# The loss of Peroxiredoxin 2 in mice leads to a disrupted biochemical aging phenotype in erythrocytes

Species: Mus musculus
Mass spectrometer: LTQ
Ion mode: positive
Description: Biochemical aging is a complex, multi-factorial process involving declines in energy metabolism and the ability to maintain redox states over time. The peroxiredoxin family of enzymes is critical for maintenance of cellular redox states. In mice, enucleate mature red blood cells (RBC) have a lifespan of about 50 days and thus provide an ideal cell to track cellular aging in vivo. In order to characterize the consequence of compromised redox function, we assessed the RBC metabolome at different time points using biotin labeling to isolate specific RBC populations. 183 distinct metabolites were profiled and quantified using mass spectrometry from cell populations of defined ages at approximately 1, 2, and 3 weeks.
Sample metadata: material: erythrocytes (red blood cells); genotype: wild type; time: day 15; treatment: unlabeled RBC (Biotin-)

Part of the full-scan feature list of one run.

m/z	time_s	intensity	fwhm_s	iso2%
332.0	278	1.4e5	2	-
314.1	278	1.1e5	2	-
268.2	278	8.4e4	2	-
336.2	278	8.2e4	2	-
315.1	278	7.2e4	2	-
615.2	279	3.8e5	2	10
223.0	281	3.0e5	2	-
245.1	281	7.2e4	2	-
440.1	284	8.7e4	2	-
586.3	284	6.4e4	2	23
594.2	284	9.7e4	2	-
585.4	284	8.2e4	2	-
603.0	284	1.4e5	2	-
603.9	284	1.0e5	2	-
595.1	284	9.5e4	2	-
484.2	285	9.3e4	2	7
749.2	285	7.3e4	2	-
612.0	285	1.5e5	2	-
612.8	285	1.1e5	2	29
760.2	285	7.8e4	2	-
620.6	286	1.9e5	2	-
622.5	286	6.4e4	2	-
638.2	286	2.1e5	2	-
629.4	286	2.0e5	3	17
640.3	286	1.0e5	2	29
782.2	286	7.7e4	2	-
528.2	286	6.4e4	2	-
640.1	286	1.3e5	4	23
634.7	286	9.1e4	2	-
647.0	287	2.6e5	2	-
648.0	287	1.9e5	1	-
657.1	287	1.7e5	2	-
649.1	287	1.5e5	2	-
550.3	287	1.2e5	2	-
652.4	287	8.7e4	2	-
804.1	287	8.1e4	2	-
188.1	287	6.8e4	2	-
815.2	287	6.7e4	2	-
645.4	287	6.7e4	2	-
643.2	287	6.2e4	2	-
664.6	287	2.2e5	2	-
655.8	287	2.0e5	2	-
665.5	287	2.0e5	2	17
661.3	287	1.2e5	2	-
556.8	287	1.2e5	2	-
549.5	287	1.0e5	2	-
158.2	287	9.5e4	2	-
171.1	287	9.0e4	3	-
827.2	287	7.2e4	2	-
564.2	288	2.2e5	2	-
674.6	288	2.1e5	1	-
565.1	288	1.8e5	2	-
557.6	288	1.2e5	2	-
670.2	288	1.1e5	1	-
838.4	288	9.3e4	2	-
394.5	288	9.1e4	12	-
826.2	288	8.0e4	2	-
663.2	288	7.9e4	2	-
659.7	288	7.8e4	1	-
682.3	288	2.8e5	2	-
571.6	288	2.8e5	2	-
572.4	288	2.3e5	2	-
683.3	288	2.3e5	2	-
579.7	288	1.9e5	2	-
848.4	288	1.2e5	2	-
678.7	288	1.0e5	2	-
244.2	288	9.9e4	2	-
586.3	288	3.1e5	2	-
691.0	288	3.0e5	2	-
587.2	288	2.5e5	2	-
684.1	288	2.4e5	2	29
578.9	288	2.2e5	2	-
693.0	288	1.9e5	1	-
870.2	288	1.2e5	2	-
859.2	288	1.2e5	2	-
689.5	288	1.2e5	2	-
580.5	288	1.1e5	2	-
616.3	289	2.9e6	2	9
708.7	289	3.2e5	2	-
594.5	289	3.1e5	2	25
699.9	289	3.0e5	2	-
614.3	289	2.9e5	2	-
705.1	289	1.5e5	2	-
696.6	289	1.5e5	2	-
881.3	289	1.4e5	2	-
256.0	289	1.3e5	3	-
576.2	289	1.1e5	2	-
861.5	289	7.7e4	2	-
694.9	289	7.5e4	2	-
583.5	289	6.5e4	2	-
601.8	289	3.5e5	2	-
717.5	289	3.1e5	2	-
726.4	289	3.0e5	2	-
593.7	289	2.6e5	2	-
601.0	289	2.6e5	2	-
719.3	289	1.5e5	2	-
598.1	289	1.2e5	2	-
714.0	289	1.2e5	2	-
722.8	289	1.2e5	2	-
716.0	289	1.2e5	2	-
707.1	289	9.2e4	2	-
892.3	289	9.0e4	2	-
608.4	290	4.3e5	2	-
609.3	290	3.2e5	2	-
735.1	290	3.1e5	2	-
736.1	290	2.7e5	2	18
624.3	290	1.8e5	2	-
740.4	290	1.2e5	2	-
903.4	290	1.1e5	2	-
731.6	290	1.1e5	2	-
448.0	290	9.5e4	2	-
732.2	290	7.3e4	4	-
591.2	290	7.2e4	4	-
721.3	290	6.3e4	2	-
623.0	290	3.0e5	2	-
631.1	290	2.7e5	1	-
632.0	290	1.8e5	1	-
753.7	290	1.8e5	2	-
745.9	290	1.6e5	2	-
620.3	290	1.4e5	2	-
605.6	290	8.8e4	2	-
619.2	290	8.2e4	2	-
743.3	290	7.7e4	2	-
630.4	290	3.3e5	2	-
637.7	290	3.0e5	3	-
646.1	290	2.5e5	2	-
639.3	290	2.3e5	2	-
752.7	290	2.2e5	2	-
762.5	290	1.6e5	2	-
623.6	290	1.6e5	2	-
761.6	290	1.5e5	2	-
627.5	290	1.0e5	2	-
642.0	290	9.6e4	2	-
640.7	290	9.4e4	1	-
758.1	290	8.5e4	2	-
629.1	290	7.7e4	2	-
228.2	290	7.3e4	2	-
765.3	290	7.0e4	2	-
642.8	290	6.5e4	2	-
556.7	290	6.1e4	2	-
613.2	290	6.1e4	2	-
645.2	291	3.4e5	2	-
780.1	291	1.8e5	1	-
771.0	291	1.8e5	2	26
652.2	291	1.7e5	2	-
562.6	291	1.5e5	2	29
653.1	291	1.5e5	3	-
653.7	291	1.4e5	2	-
779.1	291	1.4e5	2	-
788.8	291	1.3e5	1	-
635.0	291	1.2e5	2	-
646.8	291	9.7e4	3	-
643.8	291	9.5e4	4	-
766.8	291	8.3e4	2	-
664.1	291	7.9e4	3	-
569.5	291	6.6e4	3	-
659.7	291	3.1e5	2	-
675.2	291	1.7e5	2	-
805.6	291	1.5e5	2	27
574.9	291	1.4e5	2	-
656.8	291	9.0e4	2	-
574.1	291	8.6e4	1	-
575.9	291	8.6e4	2	-
668.7	291	8.6e4	2	-
797.7	291	7.5e4	2	-
662.4	291	7.1e4	2	-
671.3	291	6.9e4	2	-
593.4	292	2.2e5	2	-
681.7	292	2.0e5	2	-
600.3	292	1.7e5	1	-
814.4	292	1.2e5	2	-
664.7	292	8.2e4	3	-
673.0	292	7.2e4	2	-
678.7	292	6.3e4	3	-
703.8	292	1.3e5	2	-
606.0	292	1.2e5	2	-
689.6	292	1.1e5	2	-
690.7	292	1.0e5	3	-
704.8	292	1.0e5	2	-
696.5	292	9.8e4	3	-
612.1	292	8.7e4	2	-
599.4	292	8.2e4	1	-
607.7	292	6.7e4	4	-
693.4	292	6.3e4	2	-
624.6	293	8.7e4	2	-
725.6	293	6.6e4	2	-
288.3	293	2.8e5	2	13
186.3	293	4.7e5	2	-
403.9	295	6.7e4	3	-
225.2	295	1.2e5	2	-
288.3	296	1.5e6	2	2
344.3	296	1.7e5	2	-
304.3	296	6.6e4	2	-
542.2	297	7.8e4	2	-
547.3	297	6.9e4	2	11
244.2	297	1.1e5	2	-
377.2	297	8.6e4	2	-
403.1	297	7.0e4	2	-
394.5	297	9.3e4	4	-
347.0	298	1.7e5	2	13
346.0	298	1.2e5	2	-
352.2	298	6.4e4	2	-
332.3	302	1.1e5	2	-
316.4	302	5.4e5	1	-
248.0	302	2.0e5	2	17
231.1	302	9.3e4	2	-
253.2	302	6.6e4	2	-
292.0	303	2.1e5	2	-
372.3	303	1.2e5	1	-
297.2	303	1.1e5	2	-
185.1	303	8.3e4	97	-
426.2	303	7.9e4	3	-
300.2	303	3.0e5	1	-
232.1	304	2.0e5	2	-
264.0	304	1.5e5	2	-
269.2	304	1.5e5	2	-
398.3	304	1.2e5	2	-
215.1	304	1.0e5	2	-
130.2	304	8.1e4	21	-
302.3	305	4.1e5	2	-
412.1	305	8.1e4	9	-
424.4	305	2.5e5	2	-
448.3	305	1.4e5	2	-
254.1	305	9.9e4	2	-
291.2	305	7.0e4	2	-
286.1	305	6.7e4	2	-
431.9	306	3.2e6	1	5
437.2	306	7.6e5	1	5
474.0	306	2.1e5	1	10
850.8	306	1.2e5	1	-
446.1	306	1.1e5	1	-
400.4	306	1.5e6	1	6
239.2	306	1.0e5	2	-
426.4	307	6.9e5	1	-
422.3	307	9.0e4	3	-
330.0	307	7.8e4	4	-
419.1	307	3.2e5	7	-
416.0	307	2.7e5	2	-
421.2	307	9.6e4	2	-
399.3	307	9.3e4	2	-
423.3	307	8.1e4	2	-
418.4	308	1.5e5	4	-
430.4	308	7.1e4	3	-
388.4	308	7.0e4	2	-
262.0	308	2.7e6	2	2
267.2	308	6.8e5	2	6
362.1	309	1.3e5	2	-
367.3	309	1.1e5	2	-
216.1	309	9.0e4	3	-
428.4	309	5.8e5	2	-
403.9	309	1.2e5	2	-
277.9	310	2.5e6	2	2
283.2	310	1.4e6	2	3
277.2	310	5.2e5	2	-
394.5	310	1.0e5	6	-
260.1	310	9.7e4	2	-
319.2	310	8.0e4	2	-
542.1	310	7.3e4	2	-
454.0	310	6.3e4	4	-
246.0	310	4.1e6	2	2
229.2	310	1.2e6	2	4
251.2	310	3.3e5	2	-
762.4	310	2.0e5	2	-
336.2	311	1.6e5	2	-
354.2	311	1.3e7	2	3
359.3	311	4.9e6	2	3
336.9	311	5.1e5	2	-
384.2	311	2.1e5	3	-
389.3	311	2.0e5	2	-
376.2	312	1.4e5	2	-
792.3	312	1.1e5	10	-
324.3	312	2.5e7	1	3
323.6	312	3.4e6	1	-
346.3	312	3.2e6	1	3
647.1	312	1.8e6	1	10
669.2	312	1.5e6	1	12
646.4	312	7.0e5	2	-
668.4	312	3.9e5	2	-
322.4	312	3.3e5	2	-
375.3	312	1.4e5	2	-
321.4	312	1.1e5	2	-
341.1	312	1.0e5	2	-
837.5	312	7.3e4	3	-
776.3	312	7.3e4	3	-
345.4	312	3.6e5	2	-
377.1	312	2.1e5	2	20
383.1	312	1.7e5	2	-
764.3	312	9.9e4	3	-
417.3	312	9.9e4	15	-
382.3	312	9.5e4	2	-
835.9	312	7.0e4	4	-
320.3	312	6.4e4	3	-
746.3	313	9.6e5	2	12
778.2	313	1.6e5	2	19
768.3	313	1.1e5	3	-
276.1	313	6.8e4	2	-
426.2	314	1.7e5	2	-
297.3	314	1.5e5	2	-
367.3	314	1.5e5	2	-
760.4	314	1.0e5	2	-
292.1	314	9.3e4	2	-
259.3	314	6.4e4	4	-
260.1	315	2.5e5	2	-
243.2	315	1.1e5	2	-
258.1	315	9.8e4	2	-
362.1	315	9.5e4	2	-
365.2	315	6.6e4	2	-
546.2	315	6.5e4	2	-
423.1	316	1.6e5	5	-
863.0	316	1.3e5	3	-
774.4	316	1.3e5	2	27
445.4	316	8.8e4	6	-
368.3	316	7.7e4	5	-
272.1	316	7.4e4	3	-
836.1	316	6.8e4	8	-
435.8	316	2.5e5	5	-
752.6	316	1.1e5	3	-
750.3	316	7.6e4	8	-
864.0	316	6.1e4	3	23
329.9	317	9.3e5	2	6
859.0	317	4.9e5	3	14
322.4	317	2.3e5	2	-
335.2	317	2.1e5	2	-
313.1	317	1.9e5	2	-
753.0	317	1.5e5	2	-
854.6	317	1.4e5	3	-
747.6	317	8.9e4	2	-
344.1	317	8.7e4	2	-
852.2	317	7.4e4	3	-
857.5	317	6.5e4	4	-
419.0	317	1.2e6	5	-
435.3	317	5.4e5	4	-
853.1	317	2.4e5	4	-
441.3	318	3.4e5	6	-
477.9	318	2.0e5	5	-
394.5	318	1.3e5	6	-
434.3	318	1.2e5	5	-
295.3	318	6.3e4	2	-
279.1	318	6.5e5	2	-
301.2	318	1.6e5	2	-
337.9	318	1.2e5	2	-
858.3	318	1.2e5	2	-
273.3	318	1.1e5	4	-
274.1	319	4.5e5	2	-
399.2	319	2.6e5	2	-
257.2	319	2.2e5	2	-
311.3	319	1.4e5	2	-
421.2	319	1.2e5	2	-
834.9	319	8.9e4	6	-
386.2	319	8.8e4	4	-
458.1	319	8.1e4	2	-
200.2	320	9.1e4	2	-
376.1	321	1.2e5	2	-
381.2	321	1.0e5	4	-
756.5	321	6.8e4	4	-
400.1	321	5.7e5	2	-
290.1	321	2.0e5	2	30
405.3	321	1.9e5	2	-
401.3	321	2.8e5	4	21
383.3	321	7.1e4	4	-
425.3	321	6.1e4	4	-
396.1	322	7.4e5	3	9
550.7	322	1.6e5	1	-
785.6	322	7.3e4	2	-
379.4	322	6.7e4	3	-
380.1	322	1.7e5	2	-
344.1	322	1.3e5	2	-
385.3	322	8.5e4	2	-
130.2	322	7.9e4	21	-
304.1	323	2.1e5	2	-
288.1	323	1.2e5	2	-
302.2	323	8.4e4	2	-
303.4	323	7.2e4	2	-
309.2	323	6.3e4	2	-
520.2	323	3.5e5	2	9
102.2	323	3.0e5	22	-
394.5	323	1.3e5	7	-
782.4	323	7.9e4	6	-
300.1	323	6.8e4	8	-
720.4	323	8.2e4	6	-
814.5	323	7.5e4	2	-
214.3	324	2.4e5	2	5
352.1	324	1.3e5	2	-
348.1	324	9.3e4	3	-
414.2	324	6.3e4	3	-
472.1	325	5.6e5	2	7
477.3	325	2.1e5	2	-
391.1	325	1.1e5	18	-
752.3	325	7.6e4	9	-
410.4	325	6.9e4	8	-
526.2	326	1.2e6	2	-
548.3	326	2.2e5	2	-
400.2	326	1.4e5	2	-
444.1	326	1.1e5	3	-
812.4	326	7.9e4	14	-
412.0	326	6.3e4	7	-
544.3	326	3.0e5	1	-
525.5	326	2.5e5	3	-
566.4	326	1.0e5	1	-
475.3	326	7.9e4	2	-
